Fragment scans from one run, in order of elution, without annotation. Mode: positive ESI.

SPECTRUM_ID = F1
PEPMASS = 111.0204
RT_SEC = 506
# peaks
78.9990 60.4
83.9937 35.3
87.0023 18.7
88.0033 100.0
89.0061 19.4
97.0088 93.5
100.0125 54.7

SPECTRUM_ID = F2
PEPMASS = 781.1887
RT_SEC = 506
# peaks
147.0632 5.3
208.0362 3.7
223.0611 9.2
224.0627 8.7
225.0430 6.5
226.0480 3.1
227.0390 5.6
266.9984 7.5
278.9737 2.9
281.0495 8.0
285.0105 7.2
297.9301 3.1
299.0590 5.8
300.0606 6.8
301.0575 3.3
342.0356 3.1
355.0693 16.6
356.0750 12.2
358.0762 5.7
359.0338 8.8
360.0296 2.9
361.0194 6.5
371.0995 17.1
372.1060 6.9
373.1021 23.2
374.0961 9.7
429.0798 6.6
430.0854 4.3
431.0852 3.3
445.1190 6.5
447.1244 5.7
504.1104 5.0
693.9907 9.9
694.9860 9.7
736.0389 4.8
781.1873 100.0

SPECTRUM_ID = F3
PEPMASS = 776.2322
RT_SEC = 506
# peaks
147.0655 15.1
149.0493 27.1
160.9075 14.7
182.9824 17.0
207.0331 54.6
209.0088 15.6
209.0306 19.3
223.0654 84.9
225.0435 87.6
252.8670 17.0
266.9984 51.9
267.9940 33.9
268.9878 15.6
281.0529 67.4
285.0139 28.4
286.0045 15.6
297.0855 17.9
298.0833 16.1
299.0633 100.0
300.0591 17.0
325.9820 18.8
341.0195 30.3
355.0687 94.5
356.0765 21.1
357.0649 20.6
359.0263 26.6
371.0985 90.8
372.0971 42.2
373.1031 24.3
429.0953 35.3
430.0928 22.9
445.1248 47.7
446.1237 29.3
447.1232 17.4
693.9899 32.1
694.9923 17.0

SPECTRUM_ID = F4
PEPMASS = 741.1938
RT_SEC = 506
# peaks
91.0519 10.7
147.0653 60.3
149.0452 51.5
167.0483 13.7
190.9993 15.6
193.1265 12.6
207.0309 22.9
221.0847 13.4
223.0753 27.9
225.0405 43.9
226.0417 11.5
239.0956 32.8
248.9901 21.4
266.9948 16.8
280.1389 11.1
281.0533 22.9
282.0520 19.5
283.0206 17.2
284.0515 13.0
296.1001 20.2
299.0607 100.0
300.0706 11.5
301.0588 18.7
326.9650 16.8
341.0022 13.0
344.9806 13.0
355.0754 21.8
356.0709 19.5
359.0268 34.4
415.0404 14.1
416.0433 17.9
429.0839 34.0
430.0850 13.4
431.0904 25.6
503.1068 32.1
683.9940 11.1

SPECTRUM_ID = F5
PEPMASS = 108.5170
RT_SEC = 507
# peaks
86.0055 100.0

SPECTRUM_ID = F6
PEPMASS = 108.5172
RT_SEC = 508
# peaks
87.0047 100.0
93.0603 60.0

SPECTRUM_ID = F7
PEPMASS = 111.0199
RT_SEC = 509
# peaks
77.9983 13.5
78.9986 38.9
79.0840 3.3
79.9966 10.1
84.0002 6.8
84.9936 5.0
87.0032 14.1
88.0038 100.0
89.0076 10.9
92.9982 5.0
93.0460 3.5
97.0094 70.5
98.0088 15.1
98.9961 6.1
100.0151 7.8
101.0104 11.5
106.0120 13.5
107.0108 4.9
109.0191 9.7
111.0177 5.6

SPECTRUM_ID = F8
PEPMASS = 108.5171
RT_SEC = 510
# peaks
77.9997 58.9
87.0045 100.0
89.0624 30.4

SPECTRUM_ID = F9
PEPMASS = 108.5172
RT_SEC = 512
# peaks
82.9976 46.0
87.0045 100.0
93.0345 42.8

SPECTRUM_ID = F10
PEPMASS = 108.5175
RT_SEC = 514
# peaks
86.4998 73.5
87.0058 76.5
89.4977 76.5
97.0141 76.5
98.6191 100.0

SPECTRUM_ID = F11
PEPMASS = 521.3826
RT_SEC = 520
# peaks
82.9442 8.4
90.9795 7.6
97.1016 9.2
125.0901 11.6
147.0656 10.0
150.0422 12.0
163.1016 9.2
167.0570 9.6
182.8687 10.0
190.9057 13.6
207.0284 8.0
221.0762 7.6
237.1265 8.8
247.9040 11.2
253.0140 9.2
263.2499 8.8
265.0174 8.0
266.9934 10.0
283.0248 8.0
301.0652 14.8
308.8440 9.6
328.2656 12.0
349.2025 10.8
350.2311 15.2
353.1906 11.6
355.2824 14.0
377.2699 12.4
378.2662 8.0
381.1881 9.2
434.2819 10.4
442.4885 15.2
452.9989 10.4
459.2886 10.0
486.4453 8.4
518.3721 8.0
521.3754 100.0

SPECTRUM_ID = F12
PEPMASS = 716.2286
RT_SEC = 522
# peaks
147.0625 18.4
149.0438 36.7
192.9023 12.5
207.0321 38.3
207.0660 22.3
223.0709 24.2
224.0712 12.1
226.0487 17.6
237.0778 100.0
238.0854 17.6
250.9677 13.7
251.0123 13.3
266.9971 26.6
281.0523 18.4
283.0650 14.8
284.0501 12.9
285.0086 18.0
297.0820 13.7
298.0893 12.9
299.0591 74.6
301.0578 16.8
326.9962 13.3
327.0689 13.7
341.0194 14.1
355.0697 94.1
356.0714 18.0
359.0303 14.5
371.0976 87.9
372.1023 39.8
373.0934 34.4
379.1745 13.3
429.0872 58.6
430.0946 30.9
431.0919 23.4
431.1227 12.1
445.1193 32.8

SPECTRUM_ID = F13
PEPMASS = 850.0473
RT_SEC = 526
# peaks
147.9527 3.0
155.9821 11.0
185.9465 3.8
191.1016 2.7
202.9869 2.7
211.8976 3.2
214.0022 2.7
221.9474 4.9
225.9337 5.7
227.9198 5.4
228.0099 2.8
228.9115 3.4
243.9475 2.7
244.0805 2.7
244.9199 3.6
246.9202 4.8
247.9359 6.0
248.9128 4.8
250.9118 4.7
319.9274 4.0
320.9263 3.7
371.1039 3.2
371.3988 2.7
411.9398 4.0
543.9606 8.7
563.9817 6.5
583.9753 4.5
655.9666 3.7
675.9833 9.1
676.9736 4.8
696.0013 3.7
807.8922 3.0
807.9965 100.0
809.0041 19.6
810.0062 5.8
850.0438 8.5

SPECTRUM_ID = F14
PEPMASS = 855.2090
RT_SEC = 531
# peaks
147.0650 7.7
207.0339 8.5
208.0301 5.0
223.0666 12.8
225.0438 18.7
226.0448 8.3
265.0193 5.4
267.0001 17.2
267.9975 6.9
268.9941 8.8
281.0517 15.6
282.0533 5.6
285.0127 8.9
286.0106 6.6
299.0632 20.6
300.0620 6.5
301.0591 8.9
355.0712 13.0
356.0667 18.2
357.0710 11.9
358.0697 4.8
359.0222 5.1
360.0343 5.9
361.0274 4.9
371.1002 23.3
372.1017 18.8
373.0999 22.9
429.0870 11.8
430.0905 7.5
431.0758 6.9
445.1188 8.6
446.1254 10.3
447.1169 9.1
520.1473 4.7
808.9872 6.1
855.2058 100.0

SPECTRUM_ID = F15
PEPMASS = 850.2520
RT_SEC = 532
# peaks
147.0654 10.8
149.0437 7.3
207.0324 25.6
208.0310 7.3
221.0839 6.0
223.0645 28.4
224.0658 8.6
225.0415 25.9
266.9984 31.4
268.0015 6.9
281.0498 35.9
282.0532 11.3
283.0446 5.9
285.0079 27.6
286.0119 6.4
297.0829 18.2
299.0633 26.5
300.0627 12.8
341.0187 18.9
355.0701 68.1
356.0688 10.8
357.0659 14.8
358.0688 6.1
359.0289 21.4
360.0280 8.0
361.0259 5.9
371.1023 100.0
372.1031 22.8
373.0987 21.2
429.0886 24.4
445.1205 39.0
446.1186 16.9
447.1207 10.3
503.1026 13.8
808.0009 27.1
809.0089 7.0

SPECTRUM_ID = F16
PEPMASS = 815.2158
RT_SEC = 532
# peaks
147.0654 54.7
149.0435 23.2
207.0305 20.2
221.0830 28.9
222.0858 17.8
223.0792 8.5
225.0431 18.5
226.0350 8.4
239.0947 48.9
240.0929 14.0
265.0183 14.3
267.0004 42.1
267.9971 8.2
268.9831 10.9
281.0511 45.5
282.0579 10.1
283.0334 7.8
285.0096 32.4
299.0627 55.2
300.0616 17.7
301.0590 12.8
324.9863 8.1
326.9658 14.7
341.0182 15.5
342.0243 7.2
344.9799 10.8
355.0669 100.0
356.0695 21.3
357.0731 16.7
400.9772 12.1
401.9829 8.3
415.0344 27.9
416.0337 8.7
429.0860 22.8
430.0905 8.6
503.1145 16.1

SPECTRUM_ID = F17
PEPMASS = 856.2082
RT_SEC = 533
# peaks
147.0644 9.0
190.9995 7.9
207.0316 19.3
208.0375 8.6
223.0598 16.3
225.0446 14.8
226.0445 7.7
227.0373 5.7
266.9979 12.5
267.9975 6.4
281.0444 7.5
282.0480 8.8
283.0446 17.3
285.0091 8.0
286.0090 8.9
297.0782 7.7
299.0634 21.4
300.0582 8.1
301.0583 12.4
343.0168 10.8
355.0703 35.9
356.0726 14.8
357.0662 19.9
358.0666 5.8
359.0182 6.4
371.0999 15.3
372.1033 23.4
373.1012 21.4
374.1017 7.8
430.0888 8.9
431.0865 6.1
445.1191 11.0
446.1294 6.4
447.1095 9.9
448.1154 5.8
856.2062 100.0

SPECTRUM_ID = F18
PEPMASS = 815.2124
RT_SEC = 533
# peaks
147.0670 28.8
148.0698 5.0
149.0458 13.3
167.0535 14.5
207.0284 15.8
221.0838 16.6
225.0432 17.8
239.0966 31.8
248.9868 4.5
265.0278 4.6
266.9979 14.2
268.9942 8.1
281.0474 32.3
282.0496 17.4
283.0360 9.8
285.0061 4.8
299.0621 51.7
300.0670 15.1
301.0720 6.1
326.9713 10.3
341.0202 7.3
344.9767 5.0
345.9813 4.6
346.9688 7.3
355.0708 100.0
356.0733 27.3
357.0698 18.8
359.0305 18.0
360.0304 8.0
373.0836 5.8
400.9825 8.5
415.0397 6.2
416.0326 5.9
419.0026 4.7
429.0882 11.0
503.1081 15.9

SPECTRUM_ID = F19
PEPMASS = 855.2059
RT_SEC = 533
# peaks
207.0330 19.6
223.0656 15.5
224.0630 7.9
225.0447 7.8
265.0284 7.2
266.9980 14.2
269.9742 5.5
281.0511 14.8
282.0511 12.0
283.0475 11.0
285.0117 9.9
297.0879 8.0
298.0900 5.6
299.0599 15.8
300.0600 10.4
301.0568 6.3
342.0153 5.6
355.0670 30.9
356.0714 18.5
357.0684 11.8
359.0260 6.9
360.0277 6.9
371.0976 37.2
372.0987 37.6
373.1010 27.7
429.0853 13.0
430.0958 9.9
431.0902 9.4
445.1162 15.8
446.1158 9.4
447.1150 19.7
448.1121 5.3
809.0093 6.5
809.0536 7.9
810.0012 7.0
855.2063 100.0

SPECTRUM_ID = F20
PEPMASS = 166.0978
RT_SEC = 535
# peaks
84.0531 8.0
107.0632 7.6
107.0883 10.0
109.0270 7.2
119.0723 9.6
120.0710 10.4
121.0728 10.4
123.0822 9.2
124.0867 66.1
125.0802 24.7
149.0803 13.5
150.0737 8.0
151.0814 12.0
166.0985 100.0

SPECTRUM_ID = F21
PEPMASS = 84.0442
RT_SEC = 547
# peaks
83.0581 39.8
84.0466 100.0

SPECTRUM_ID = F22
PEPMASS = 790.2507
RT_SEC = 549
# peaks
147.0665 14.0
190.9037 8.8
207.0319 19.5
207.0679 15.4
223.0624 28.6
225.0448 27.3
237.0799 99.0
238.0791 18.8
239.0793 12.5
265.0146 10.2
266.9991 29.5
268.0020 7.9
281.0505 33.6
283.0582 10.5
285.0108 13.8
286.0044 11.3
297.0844 18.5
299.0589 41.4
341.0205 9.1
343.0189 9.1
355.0703 70.5
356.0736 23.4
357.0665 18.9
359.0307 10.2
371.1018 100.0
372.1007 30.0
373.0995 17.8
429.0845 36.0
430.0866 20.6
431.0853 19.8
445.1177 39.8
446.1223 19.7
447.1175 12.9
448.1128 12.3
503.0957 19.0
505.1039 11.5

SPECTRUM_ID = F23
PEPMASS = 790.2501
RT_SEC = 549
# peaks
147.0652 11.5
149.0470 6.4
207.0311 20.2
207.0654 15.2
223.0652 13.0
225.0437 25.8
237.0793 100.0
238.0800 15.1
239.0776 13.6
266.9975 14.2
267.9977 5.3
281.0475 24.1
282.0534 8.0
285.0106 16.7
297.0852 13.2
299.0630 34.2
300.0653 6.9
301.0620 5.6
325.9851 5.6
341.0166 10.6
355.0703 49.9
356.0750 16.4
357.0662 7.0
359.0272 18.3
360.0273 8.3
371.1013 92.2
372.1004 29.6
373.0960 20.6
429.0876 28.0
430.0909 18.7
431.0880 9.7
445.1209 46.9
446.1261 23.5
503.1056 14.6
504.1067 12.9
505.1185 6.3

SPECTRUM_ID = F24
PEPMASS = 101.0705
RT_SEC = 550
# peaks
83.0481 11.8
101.0705 100.0

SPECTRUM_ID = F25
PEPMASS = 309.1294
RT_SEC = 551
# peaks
109.1010 15.0
123.1047 11.4
128.9677 13.6
137.0503 10.9
140.9039 11.8
141.0881 9.5
154.0445 12.3
156.0749 5.9
156.1464 10.0
175.1014 8.2
201.1115 13.2
202.8988 11.8
214.0598 9.1
215.0594 10.9
227.2233 9.1
231.1056 9.1
234.0473 9.5
237.1120 10.9
243.9166 5.0
249.1199 15.0
252.0853 9.1
269.0062 12.7
275.0877 9.5
276.2040 7.3
292.1601 9.5
307.0612 17.3
307.1630 12.3
307.1939 17.3
307.2378 8.6
309.1320 100.0

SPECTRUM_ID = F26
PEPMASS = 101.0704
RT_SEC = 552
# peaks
79.0164 8.2
101.0701 100.0

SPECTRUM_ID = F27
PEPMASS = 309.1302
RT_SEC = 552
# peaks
97.1021 10.8
107.9580 14.8
111.1168 5.4
123.0368 5.4
125.0867 10.3
137.0701 9.9
138.0517 10.8
156.0128 10.8
156.0671 13.8
156.8955 11.3
167.1029 11.3
174.9045 9.9
178.0935 9.9
184.8842 9.4
186.0540 14.8
195.1093 8.4
225.2217 8.9
243.9221 15.8
249.1108 7.9
251.1186 7.4
262.9346 9.4
263.2419 15.8
268.3010 17.7
288.1219 6.9
289.1404 5.4
291.1585 5.9
307.1457 11.8
307.1636 12.3
307.2245 19.7
309.1347 100.0

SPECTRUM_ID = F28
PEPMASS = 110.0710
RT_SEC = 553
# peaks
77.9983 32.6
83.0660 10.6
84.0431 9.5
87.0050 23.6
88.0034 48.2
96.0085 16.1
97.0071 12.1
100.9933 11.0
110.0729 100.0

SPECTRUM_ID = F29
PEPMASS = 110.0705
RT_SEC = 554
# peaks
77.9967 4.9
78.9987 4.6
83.0593 6.5
83.9936 6.7
87.0056 7.0
88.0048 58.3
93.0023 7.2
96.0037 7.2
97.0089 25.0
100.0128 5.6
110.0692 100.0

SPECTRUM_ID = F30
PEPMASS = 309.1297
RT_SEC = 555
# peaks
84.0729 9.0
90.9703 4.7
111.0104 10.7
121.0263 13.3
123.0430 15.9
123.0949 10.3
125.0619 9.0
140.8974 7.7
166.1463 13.7
191.1066 8.2
221.0797 10.3
233.1810 12.9
237.1117 6.4
249.0012 6.0
249.2211 5.2
251.1258 18.5
290.1405 9.0
291.1794 9.0
307.1224 8.6
307.1808 11.2
307.2170 9.0
309.1311 100.0

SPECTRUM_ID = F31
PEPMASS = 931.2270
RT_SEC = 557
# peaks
149.0458 7.2
207.0326 7.2
223.0635 6.8
224.0608 9.2
225.0454 15.5
265.0196 8.8
267.0002 22.5
267.9959 9.2
268.9954 5.9
281.0474 13.5
283.0448 15.7
285.0055 8.1
287.0051 5.8
299.0613 15.8
300.0589 7.8
301.0633 9.5
355.0673 20.5
356.0675 14.8
357.0699 15.8
358.0683 11.0
361.0242 8.6
371.1028 15.8
372.1029 17.6
373.1028 25.7
374.0981 11.5
375.0908 7.8
429.0897 7.2
430.0838 19.2
431.0851 9.1
432.0929 8.8
445.1243 9.4
446.1252 9.9
447.1163 11.8
448.1184 12.0
929.2281 100.0
931.2238 87.7

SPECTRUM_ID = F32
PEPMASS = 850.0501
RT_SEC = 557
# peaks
150.0877 3.1
175.9875 3.8
193.0855 3.2
215.9672 3.0
227.9226 8.8
229.9297 11.6
234.9760 3.0
236.9415 3.7
236.9604 4.4
245.9338 8.7
297.9326 3.5
307.9817 3.5
317.9301 3.5
319.9406 3.4
329.1180 3.3
337.9449 4.4
400.7733 2.7
406.0219 3.6
429.0901 3.6
431.9584 3.0
446.0806 2.6
451.9654 4.4
471.9666 3.3
515.2374 2.9
523.9578 5.6
543.9927 3.8
563.9470 3.6
583.9716 5.1
675.9906 8.4
685.3578 3.2
707.0394 3.9
808.0010 100.0
808.4351 2.7
809.0046 13.9
812.3329 2.7
850.0426 9.5

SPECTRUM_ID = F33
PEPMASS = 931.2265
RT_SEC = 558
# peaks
168.0518 7.0
223.0663 7.3
224.0648 8.5
225.0450 7.3
266.0215 9.8
268.9948 7.3
281.0482 13.2
283.0515 14.5
286.0185 11.5
287.0115 6.4
298.0753 10.7
299.0563 7.1
300.0644 7.1
301.0597 8.8
339.1381 8.3
341.0107 14.8
342.0470 8.1
355.0712 14.5
356.0686 11.7
357.0731 10.5
358.0646 9.6
359.0276 6.2
360.0243 6.6
361.0273 7.0
371.0987 13.7
373.0954 20.9
374.0964 26.5
429.0865 10.2
430.1130 9.8
431.0876 20.7
446.1080 13.0
447.1275 12.4
448.1177 6.6
522.1373 11.3
929.2290 100.0
931.2241 65.6

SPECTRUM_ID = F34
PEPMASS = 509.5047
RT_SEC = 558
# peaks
95.0892 4.8
97.0778 3.4
122.0999 4.5
135.1019 3.5
162.9002 2.9
204.8606 5.3
209.1185 2.6
213.1336 4.5
226.2182 13.0
233.1480 2.6
243.2471 4.8
253.2627 21.8
254.2483 100.0
255.1821 2.8
255.2564 16.4
267.1672 4.5
271.2730 51.9
272.2707 6.7
281.2940 36.5
282.2813 77.4
283.2835 16.7
299.3073 31.8
300.3062 18.1
310.3108 10.9
327.3409 8.3
333.2165 3.2
342.0965 4.0
445.3948 2.6
449.3395 3.1
453.2448 2.6
490.3957 3.4
491.3945 3.4
491.4938 3.5
506.5239 3.1
507.1883 2.9
509.5075 50.9

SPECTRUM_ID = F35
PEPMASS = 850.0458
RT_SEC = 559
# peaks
149.9720 3.9
158.9774 5.4
165.9436 3.6
169.9579 4.2
175.9666 3.9
185.9453 3.5
207.0312 4.2
245.9348 10.9
246.9174 4.9
247.9416 3.6
249.9067 5.2
250.9110 4.9
250.9714 3.3
256.9448 3.5
263.9427 3.5
287.2485 4.1
297.9449 4.2
319.9174 3.6
320.9155 4.5
341.9817 4.6
349.1570 3.9
357.0575 3.5
359.9403 3.6
360.8593 3.9
431.9443 6.7
563.9634 8.7
655.9756 5.8
675.9779 18.8
693.9801 5.1
806.9873 3.5
807.9971 100.0
808.0880 3.9
809.0031 16.5
810.0146 3.9
846.0806 3.8
850.0466 12.4

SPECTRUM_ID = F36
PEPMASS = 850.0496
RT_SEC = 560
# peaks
80.9467 3.4
146.9680 4.3
164.9752 3.7
175.9902 3.9
183.9529 3.4
195.1033 3.7
216.9585 4.1
225.9296 10.1
226.9213 3.9
227.9294 6.5
228.9117 3.6
233.9733 4.9
245.9403 3.6
249.9088 4.9
249.9733 6.1
266.9284 7.0
266.9916 4.1
279.0310 3.6
281.2803 4.0
299.9274 10.5
319.9332 6.2
325.9870 3.4
338.9324 4.3
342.0227 3.4
346.1794 4.3
357.0737 4.4
359.9433 3.6
360.9100 7.1
471.9544 3.7
504.1966 4.0
523.9493 8.4
563.9624 8.1
675.9758 16.4
808.0003 100.0
808.9937 15.9
809.9961 6.4

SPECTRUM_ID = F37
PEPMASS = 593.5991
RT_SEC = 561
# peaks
146.1110 2.3
185.0518 2.5
207.0283 2.5
222.9986 2.1
225.1013 2.3
240.0956 2.2
247.0591 2.2
309.3289 15.5
310.0262 2.8
310.3126 100.0
311.3158 25.4
312.3188 6.8
313.3301 2.1
327.3370 29.1
328.3450 8.8
329.3379 2.1
410.9731 2.6
418.3813 2.7
591.3239 2.5
593.5969 29.8

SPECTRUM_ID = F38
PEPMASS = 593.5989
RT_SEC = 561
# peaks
109.0653 2.6
155.0491 2.3
194.9911 2.7
197.1549 2.4
239.1093 2.9
255.1122 2.1
281.0532 3.8
282.2795 4.1
297.0657 2.2
299.0610 2.7
299.3055 2.6
306.9584 2.2
309.3283 35.8
310.3120 100.0
311.3157 22.2
312.3129 5.5
327.2899 3.9
327.3377 72.2
328.3397 14.8
338.3292 2.3
339.3555 4.9
355.0712 6.5
565.0102 2.0
576.5829 2.5
591.3121 3.3
591.3984 3.6
591.4359 4.0
593.5975 94.5

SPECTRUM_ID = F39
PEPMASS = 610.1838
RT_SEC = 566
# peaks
147.0657 7.8
149.0443 14.7
207.0286 3.2
221.0840 25.9
222.0899 4.7
223.0846 3.8
225.0444 3.5
239.0914 18.5
240.0919 4.5
241.0993 2.9
248.9905 4.3
250.9720 3.5
267.0031 7.6
267.9990 3.6
268.9780 7.6
281.0523 25.0
282.0514 5.0
283.0513 3.6
285.0128 11.5
299.0620 24.5
300.0618 9.9
326.9637 3.8
355.0706 100.0
356.0723 31.1
357.0689 12.1
371.1013 5.7
373.0875 4.3
384.9595 3.6
400.9822 7.2
402.9664 5.7
415.0309 7.2
418.9927 6.8
420.0109 3.0
489.0609 4.9
577.1213 9.5
610.1852 13.5

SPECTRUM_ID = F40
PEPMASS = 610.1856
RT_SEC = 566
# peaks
147.0642 5.7
149.0426 12.8
167.0549 6.9
207.0330 4.3
221.0853 14.6
222.0885 5.7
223.0658 4.0
239.0947 37.7
240.0955 9.1
241.0961 5.6
267.0011 8.4
268.9863 6.1
281.0513 20.2
282.0497 4.8
285.0123 9.3
287.0067 4.2
299.0630 30.2
300.0526 5.3
301.0676 4.0
326.9652 8.0
355.0690 100.0
356.0699 34.3
357.0693 20.7
371.1008 8.0
373.0803 4.3
400.9871 7.7
415.0391 10.8
416.0385 4.8
418.9848 6.6
489.0609 5.4
490.0609 8.0
577.1215 9.1
578.1166 8.3
579.1179 6.0
607.5902 4.0
610.1851 21.7

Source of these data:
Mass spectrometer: maXis
Study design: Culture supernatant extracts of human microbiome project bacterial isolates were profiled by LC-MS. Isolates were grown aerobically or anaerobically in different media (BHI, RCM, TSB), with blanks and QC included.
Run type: blank
Method: C18 reverse phase, positive ESI, maXis Impact HD
Study: HMP cultures full set
